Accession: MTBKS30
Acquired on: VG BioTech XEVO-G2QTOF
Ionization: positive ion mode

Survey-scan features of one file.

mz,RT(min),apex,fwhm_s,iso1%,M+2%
114.017,10.73,1.2e2,2,-,-
187.984,10.73,1.2e2,2,-,-
141.986,10.74,3.6e2,2,-,-
91.506,10.74,2.6e2,2,-,-
149.931,10.74,1.7e2,3,-,-
158.958,10.74,1.5e2,4,-,-
130.051,10.74,1.1e2,1,-,-
156.989,10.75,1.6e2,2,-,-
126.972,10.75,1.4e2,3,-,-
188.959,10.76,1.7e2,6,-,-
174.958,10.76,1.2e2,3,-,-
284.912,10.76,2.9e2,2,-,-
142.122,10.76,2.3e2,2,-,-
167.999,10.76,1.4e2,1,-,-
99.511,10.76,1.2e2,3,-,-
112.518,10.76,3.1e2,4,-,-
147.930,10.76,1.9e2,1,-,-
143.959,10.76,1.7e2,1,-,-
241.878,10.76,1.5e2,2,-,-
172.956,10.76,1.4e2,1,-,-
224.161,10.76,1.1e2,2,-,-
186.957,10.77,1.7e2,1,-,-
354.397,10.78,1.0e2,1,-,-
159.981,10.78,1.1e2,1,-,-
114.014,10.78,1.1e2,3,-,-
109.025,10.78,1.1e2,4,-,-
154.986,10.79,3.9e2,4,-,-
142.118,10.79,2.1e2,3,-,-
163.038,10.79,1.9e2,5,-,-
255.228,10.81,1.7e2,3,-,-
297.239,10.81,1.4e2,3,-,-
147.927,10.81,1.2e2,4,-,-
224.165,10.82,1.6e2,3,-,-
102.127,10.82,1.1e2,3,-,-
183.983,10.83,1.5e2,2,-,-
209.122,10.84,1.2e2,2,-,-
255.230,10.84,3.5e2,2,-,-
227.196,10.84,1.2e2,6,-,-
172.955,10.85,3.6e2,20,-,-
142.121,10.85,3.4e2,2,-,-
